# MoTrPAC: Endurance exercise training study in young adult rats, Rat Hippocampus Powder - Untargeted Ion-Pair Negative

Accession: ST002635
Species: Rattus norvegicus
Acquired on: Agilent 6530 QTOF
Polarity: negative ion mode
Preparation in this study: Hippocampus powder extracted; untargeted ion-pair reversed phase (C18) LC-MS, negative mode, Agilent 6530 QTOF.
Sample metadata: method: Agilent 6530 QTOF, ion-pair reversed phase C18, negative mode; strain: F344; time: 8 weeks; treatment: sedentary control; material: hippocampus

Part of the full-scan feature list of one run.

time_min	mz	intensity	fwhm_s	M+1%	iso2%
10.00	574.978	9.9e2	7	-	-
10.01	405.028	2.9e3	5	-	-
10.01	662.010	2.4e3	5	-	-
10.01	670.959	1.4e3	9	-	-
10.01	320.979	1.4e3	5	-	-
10.01	583.103	1.4e3	6	-	-
10.01	673.967	1.1e3	8	-	-
10.03	518.084	1.7e3	8	-	-
10.03	594.004	1.2e3	6	-	-
10.05	955.974	1.2e3	20	-	-
10.05	683.215	9.6e2	7	-	-
10.06	662.157	3.0e3	8	45	-
10.06	604.105	1.3e3	7	-	-
10.06	615.985	1.1e3	5	-	-
10.06	605.109	1.1e3	6	-	-
10.08	674.083	1.1e3	10	-	-
10.10	916.213	2.4e3	8	57	28
10.10	720.145	1.7e3	7	33	-
10.10	938.193	1.6e3	6	-	-
10.11	611.144	3.0e3	23	-	-
10.13	999.560	1.8e3	6	46	-
10.16	999.557	1.3e3	12	-	-
10.16	665.268	1.1e3	4	-	-
10.18	527.969	1.2e3	13	-	-
10.18	744.930	9.8e2	5	-	-
10.20	678.985	4.6e3	6	-	-
10.20	404.132	3.7e3	8	22	-
10.20	700.968	3.2e3	6	19	-
10.20	338.989	2.5e3	7	-	-
10.20	426.112	1.4e3	7	-	-
10.20	722.948	1.4e3	7	-	-
10.20	744.125	1.1e3	6	-	-
10.20	766.108	1.0e3	7	-	-
10.21	762.168	1.7e3	8	26	-
10.21	390.117	1.2e3	6	-	-
10.23	1044.586	9.6e2	12	-	-
10.25	217.066	3.2e3	5	-	-
10.25	435.138	2.3e3	5	-	-
10.25	762.082	1.9e3	6	41	-
10.26	784.065	2.0e3	6	37	-
10.26	871.099	1.6e3	7	-	-
10.26	806.047	1.6e3	4	-	-
10.26	302.043	1.5e3	7	-	-
10.28	146.966	4.7e3	17	-	-
10.28	867.164	2.6e3	5	-	-
10.28	849.117	2.1e3	4	-	-
10.28	889.145	2.1e3	5	26	-
10.28	911.128	1.8e3	6	-	-
10.28	893.080	1.5e3	4	-	-
10.28	1043.582	1.5e3	14	-	-
10.28	726.171	1.5e3	7	-	-
10.28	633.297	1.2e3	6	-	-
10.28	299.071	1.0e3	7	-	-
10.28	551.029	1.0e3	6	-	-
10.30	909.377	2.4e3	7	50	-
10.30	466.051	1.4e3	6	-	-
10.30	529.048	1.1e3	5	-	-
10.30	1079.563	1.0e3	13	49	-
10.33	869.495	4.3e3	6	49	20
10.33	1087.609	1.8e3	10	73	-
10.33	890.285	1.1e3	5	-	-
10.35	130.945	1.2e3	11	-	-
10.36	748.159	4.1e3	4	-	-
10.36	770.141	1.9e3	6	-	-
10.36	683.165	1.7e3	8	-	-
10.36	802.061	1.2e3	4	-	-
10.36	774.074	1.2e3	8	-	-
10.36	711.109	1.1e3	6	-	-
10.36	753.323	9.5e2	6	-	-
10.38	1021.174	4.4e3	6	48	20
10.38	388.061	4.3e3	5	15	-
10.38	695.101	4.3e3	6	30	-
10.38	752.093	2.9e3	7	-	-
10.38	410.043	2.6e3	6	-	-
10.38	717.084	2.2e3	5	-	-
10.38	1043.154	1.9e3	6	-	-
10.38	925.482	9.4e2	10	-	-
10.40	993.176	4.1e3	5	47	22
10.40	289.068	3.4e3	6	-	-
10.40	347.047	3.3e3	6	-	-
10.40	941.212	3.3e3	6	46	-
10.40	650.146	3.1e3	7	-	-
10.40	1075.186	2.9e3	5	-	-
10.40	665.061	2.7e3	6	-	-
10.40	667.106	2.6e3	6	24	-
10.40	963.193	2.5e3	4	39	-
10.40	637.121	2.4e3	6	36	-
10.40	730.113	2.4e3	6	-	-
10.40	727.131	2.3e3	7	-	-
10.40	1015.161	2.2e3	4	-	-
10.40	848.056	2.2e3	8	41	-
10.40	991.134	1.9e3	6	35	-
10.40	1056.185	1.9e3	7	74	-
10.40	643.079	1.6e3	7	-	-
10.40	771.093	1.2e3	6	-	-
10.40	1180.112	1.2e3	4	-	-
10.40	401.056	1.1e3	8	-	-
10.40	1094.157	1.0e3	7	-	-
10.40	1072.171	1.0e3	6	-	-
10.41	949.208	3.5e3	5	35	-
10.41	1078.165	3.1e3	7	42	20
10.41	68.161	3.0e3	7	-	-
10.41	749.115	2.7e3	6	40	-
10.41	403.008	2.7e3	9	-	-
10.41	832.062	2.6e3	7	-	-
10.41	96.010	2.4e3	5	-	-
10.41	68.328	2.3e3	6	-	-
10.41	146.046	2.3e3	5	-	-
10.41	933.245	2.3e3	6	-	-
10.41	1188.439	1.8e3	6	59	-
10.41	1174.128	1.7e3	6	41	-
10.41	798.341	1.4e3	5	-	-
10.41	1166.461	1.3e3	6	60	-
10.41	976.219	1.3e3	6	-	-
10.41	840.388	1.3e3	5	-	-
10.41	1100.146	1.2e3	6	62	-
10.41	69.992	1.2e3	6	-	-
10.41	1097.162	1.1e3	7	-	-
10.41	95.349	1.1e3	5	-	-
10.41	95.445	1.1e3	6	-	-
10.41	1053.200	1.0e3	5	-	-
10.41	429.050	1.0e3	4	-	-
10.43	68.244	2.9e3	7	-	-
10.43	68.078	2.3e3	7	-	-
10.43	128.035	2.1e3	6	-	-
10.43	1158.131	2.0e3	6	-	-
10.43	68.411	1.5e3	7	-	-
10.43	916.496	1.4e3	7	-	-
10.43	70.078	1.3e3	8	-	-
10.43	998.199	9.7e2	7	-	-
10.43	67.995	9.7e2	7	-	-
10.45	823.155	1.7e3	6	-	-
10.45	913.520	1.7e3	7	-	-
10.46	1114.212	4.5e3	4	40	-
10.46	1013.179	4.2e3	6	56	-
10.46	1035.159	2.3e3	6	37	-
10.48	1136.192	2.9e3	4	38	22
10.48	997.543	2.3e3	8	56	-
10.48	743.026	1.9e3	10	29	51
10.50	810.121	4.5e3	6	36	-
10.50	832.102	2.4e3	5	-	-
10.50	587.098	2.0e3	8	40	-
10.50	1000.517	1.9e3	7	43	26
10.50	693.190	1.8e3	5	26	-
10.51	709.090	4.0e3	8	30	-
10.51	1172.162	1.6e3	6	48	-
10.51	671.206	1.3e3	6	-	-
10.51	1150.181	1.0e3	6	70	-
10.53	969.102	4.6e3	5	40	-
10.53	830.190	3.0e3	5	-	-
10.53	991.084	2.3e3	6	39	-
10.53	1194.143	1.9e3	6	41	-
10.53	818.865	1.7e3	7	104	-
10.53	796.848	1.5e3	7	64	-
10.53	191.020	1.2e3	11	-	-
10.53	731.072	1.2e3	8	-	-
10.53	854.119	1.1e3	5	-	-
10.53	506.026	1.0e3	6	-	-
10.55	427.137	4.4e3	7	24	-
10.55	852.171	4.1e3	6	68	27
10.55	445.059	3.7e3	7	31	12
10.55	509.141	2.9e3	9	29	-
10.55	795.260	2.5e3	7	41	-
10.55	695.286	1.8e3	11	58	-
10.55	569.026	1.7e3	7	-	-
10.55	1175.661	1.7e3	10	65	-
10.55	1131.635	1.5e3	22	57	25
10.55	937.149	1.3e3	5	-	-
10.55	1081.383	1.3e3	4	88	-
10.55	874.153	1.3e3	5	69	-
10.55	840.880	1.2e3	7	121	-
10.55	1013.061	1.2e3	6	-	-
10.55	798.238	1.1e3	5	73	-
10.55	877.263	1.1e3	5	-	-
10.56	1044.546	1.6e3	8	50	-
10.56	591.143	1.4e3	8	-	-
10.56	959.126	1.2e3	4	-	-
10.56	957.546	1.1e3	8	51	-
10.56	654.003	1.1e3	8	-	-
10.56	863.394	9.6e2	5	-	-
10.58	960.525	1.2e3	6	35	-
10.58	738.980	9.7e2	4	-	-
10.60	410.143	1.4e3	6	-	-
10.61	601.008	4.8e3	7	20	-
10.61	1041.568	1.5e3	9	75	-
10.63	622.991	2.3e3	7	-	-
10.63	686.034	1.4e3	7	-	-
10.63	792.946	1.3e3	6	-	-
10.63	685.985	1.2e3	4	-	-
10.65	708.123	3.3e3	7	-	-
10.65	521.983	3.2e3	13	-	-
10.65	665.155	2.8e3	8	41	-
10.65	847.137	1.8e3	8	46	-
10.65	793.102	1.5e3	5	-	-
10.65	707.968	1.3e3	6	-	-
10.65	543.963	1.3e3	7	-	-
10.68	771.117	1.5e3	7	-	-
10.70	828.113	1.9e3	5	39	-
10.70	533.173	1.7e3	6	32	-
10.70	1057.155	1.4e3	6	28	-
10.71	1035.174	2.4e3	6	46	-
10.71	891.109	2.0e3	7	41	-
10.71	463.115	1.9e3	5	-	-
10.71	869.124	1.4e3	9	56	-
10.71	1085.597	9.6e2	6	61	-
10.73	1013.192	4.1e3	7	47	25
10.73	771.069	1.2e3	8	-	-
10.73	482.961	1.2e3	8	-	-
10.76	745.034	1.1e3	8	-	-
10.76	1167.566	9.8e2	9	-	-
10.78	621.037	2.6e3	8	-	-
10.78	1096.579	1.4e3	4	52	-
10.80	638.030	3.9e3	7	22	-
10.80	707.078	2.9e3	6	19	-
10.80	342.044	1.9e3	6	-	-
10.80	1050.131	1.5e3	4	-	-
10.81	1192.091	2.9e3	6	53	-
10.81	1028.147	2.6e3	4	47	-
10.81	1006.166	2.4e3	4	43	29
10.81	302.053	2.2e3	7	26	-
10.81	729.062	1.7e3	5	-	-
10.81	827.053	1.2e3	7	-	-
10.81	813.903	1.0e3	5	66	-
10.83	432.125	1.6e3	6	-	-
10.83	1170.108	1.3e3	4	-	-
10.83	660.011	1.2e3	6	-	-
10.83	775.180	9.6e2	4	-	-
10.85	893.004	3.2e3	8	25	-
10.85	755.075	2.0e3	7	-	-
10.86	744.084	2.9e3	8	-	-
10.86	587.979	1.3e3	7	-	-
10.86	914.986	1.2e3	7	-	-
10.88	1056.946	4.0e3	6	27	-
10.88	549.952	1.5e3	10	-	-
10.88	558.900	1.2e3	12	-	-
10.88	1065.894	1.1e3	10	-	-
10.88	1100.907	1.1e3	6	-	-
10.88	739.203	9.4e2	11	-	-
10.90	612.947	2.1e3	11	37	-
10.90	634.931	1.1e3	9	-	-
10.90	603.956	9.8e2	5	-	-
10.90	776.108	9.4e2	10	-	-
10.91	957.968	4.2e3	4	-	-
10.91	1051.950	3.1e3	4	40	-
10.91	996.012	2.2e3	3	-	-
10.91	1062.018	2.1e3	4	-	-
10.91	939.999	1.9e3	4	-	-
10.91	1078.928	1.6e3	7	-	-
10.95	768.183	1.3e3	7	44	-
10.95	1152.203	1.1e3	7	-	-
10.96	674.029	3.5e3	7	21	-
10.96	696.007	9.5e2	5	-	-
11.00	662.214	1.0e3	8	-	-
11.01	1033.988	1.1e3	8	-	-
11.03	663.049	1.3e3	6	-	-
11.20	194.989	2.0e3	12	-	-
11.20	130.993	1.7e3	5	-	-
11.20	459.193	1.2e3	6	-	-
11.21	178.977	2.5e3	10	-	-
11.21	84.991	2.2e3	7	-	-
11.21	443.182	1.8e3	8	-	-
11.21	116.928	1.1e3	43	-	-
11.23	241.011	1.4e3	9	-	-
11.25	1146.069	3.1e3	10	48	27
11.25	1168.053	1.2e3	6	40	-
11.26	1127.094	1.9e3	7	-	-
11.26	115.921	1.7e3	10	-	-
11.26	1109.125	1.3e3	6	-	-
11.26	1149.080	1.2e3	8	-	-
11.26	1093.662	1.2e3	6	-	-
11.28	838.130	2.5e3	5	49	-
11.28	112.986	2.0e3	9	-	-
11.28	1082.167	1.8e3	6	88	-
11.28	226.995	1.6e3	13	-	-
11.28	395.150	1.2e3	10	-	-
11.28	535.084	1.1e3	8	-	-
11.28	1104.152	1.0e3	4	85	-
11.28	1129.096	9.9e2	5	67	108
11.29	1159.103	4.4e3	9	46	23
11.29	377.189	1.2e3	18	-	-
11.31	100.934	1.5e3	6	-	-
11.33	132.924	2.4e3	25	-	-
11.33	940.619	1.3e3	5	74	-
11.34	999.317	1.8e3	7	55	-
11.34	892.074	1.4e3	7	30	-
11.36	982.022	2.5e3	11	-	-
11.36	1182.632	9.9e2	3	-	-
11.38	930.029	1.3e3	5	-	-
11.38	1106.278	1.2e3	6	48	-
11.38	1015.004	1.2e3	5	-	-
11.38	722.341	1.1e3	6	-	-
11.38	1084.295	1.1e3	7	50	-
11.38	1194.124	9.6e2	4	88	-
11.39	1149.978	3.9e3	8	33	27
11.39	908.043	1.4e3	8	-	-
11.39	889.031	9.4e2	7	-	-
11.44	1191.988	1.0e3	6	-	-
11.46	852.085	3.4e3	7	42	21
11.46	915.076	2.9e3	8	27	-
11.46	1022.035	2.4e3	7	38	-
11.46	1107.013	2.1e3	5	25	-
11.46	316.919	1.0e3	6	-	-
11.48	937.059	3.1e3	8	38	18
11.51	913.914	1.3e3	5	74	-
11.51	231.943	1.0e3	15	-	-
11.51	1055.346	9.7e2	6	62	-
11.53	366.265	2.8e3	9	22	-
11.54	402.297	2.3e3	9	-	-
11.54	910.149	1.1e3	8	56	-
11.58	372.214	2.7e3	9	16	-
11.58	399.323	2.1e3	11	-	-
11.58	612.250	1.5e3	7	33	-
11.59	161.914	1.2e3	35	-	-
11.64	477.184	2.9e3	7	-	-
11.66	212.979	4.4e3	7	-	-
11.66	168.990	2.7e3	6	-	-
11.76	112.986	1.5e3	12	-	-
11.78	201.024	1.3e3	6	-	-
11.79	259.001	1.2e3	14	-	-
11.79	822.136	1.2e3	5	-	-
11.84	357.311	1.3e3	11	39	-
11.88	339.302	3.1e3	9	-	-
11.89	485.334	1.0e3	9	-	-
11.91	571.854	1.5e3	33	-	-
11.93	401.899	1.4e3	27	-	-
11.93	180.990	1.4e3	9	-	-
11.93	340.304	1.3e3	6	-	-
11.94	244.986	2.1e3	11	-	-
11.98	996.741	1.8e3	30	-	-
11.98	343.260	1.0e3	8	-	-
11.99	276.992	1.4e3	8	-	-
12.04	826.787	1.9e3	36	-	-
12.04	911.763	1.5e3	30	-	-
12.06	1166.697	1.7e3	21	-	-
12.09	1081.719	2.6e3	8	-	-
12.09	656.832	1.8e3	32	-	-
12.09	808.598	1.1e3	24	-	-
12.11	741.809	2.1e3	28	-	-
12.11	836.150	1.9e3	7	-	-
12.13	1141.343	3.1e3	7	67	31
12.13	1163.322	1.5e3	8	61	-
12.14	432.272	2.8e3	9	41	-
12.14	486.877	1.4e3	31	-	-
12.16	511.016	1.0e3	23	-	-
12.19	551.030	1.7e3	11	-	-
12.19	100.934	1.3e3	12	-	-
12.19	554.005	9.6e2	16	-	-
12.19	636.009	9.4e2	11	-	-
12.21	387.025	1.7e3	11	-	-
12.21	633.035	1.1e3	8	-	-
12.21	669.008	1.1e3	23	-	-
12.21	595.995	1.0e3	6	-	-
12.23	627.019	1.8e3	11	-	-
12.23	143.992	1.2e3	9	-	-
12.23	955.971	1.1e3	52	-	-
12.24	465.988	1.7e3	12	-	-
12.24	629.992	1.4e3	12	-	-
12.24	119.035	1.2e3	8	-	-
12.24	507.975	1.1e3	19	-	-
12.24	468.961	1.0e3	9	-	-
12.26	545.016	1.9e3	16	-	-
12.26	587.005	1.8e3	24	-	-
12.26	381.009	1.3e3	11	-	-
12.26	217.003	1.2e3	9	-	-
12.28	589.979	1.3e3	20	-	-
12.28	427.355	1.2e3	8	-	-
12.29	463.012	3.3e3	12	-	-
12.29	539.000	2.0e3	9	-	-
12.29	505.002	1.8e3	17	33	-
12.29	580.989	1.7e3	13	-	-
12.29	430.328	1.6e3	9	-	-
12.29	621.004	1.5e3	7	-	-
12.29	276.991	1.3e3	11	-	-
12.29	456.996	1.2e3	8	-	-
12.29	425.972	1.2e3	12	-	-
12.31	225.927	2.7e3	14	-	-
12.33	547.991	1.6e3	10	-	-
12.33	662.990	1.2e3	14	-	-
12.33	583.961	1.2e3	10	-	-
12.33	383.984	1.1e3	10	-	-
12.33	665.966	1.0e3	9	-	-
12.33	550.964	9.5e2	9	-	-
12.34	826.993	1.0e3	9	-	-
12.38	887.902	1.2e3	5	-	-
12.43	422.998	1.2e3	16	-	-
12.48	414.261	2.0e3	10	44	-
12.48	924.125	1.0e3	12	43	-
12.58	879.890	1.8e3	3	-	-
12.63	514.285	1.7e3	8	-	-
12.63	512.268	1.1e3	9	-	-
12.64	511.016	9.6e2	12	-	-
12.69	990.724	1.2e3	29	-	-
12.71	484.376	1.2e3	7	-	-
12.76	659.030	9.9e2	10	-	-
12.76	741.046	9.7e2	6	-	-
12.79	633.034	1.0e3	13	-	-
12.81	645.037	1.1e3	11	-	-
12.81	100.934	1.1e3	13	-	-
12.81	485.023	9.4e2	9	-	-
12.83	745.032	1.2e3	17	-	-
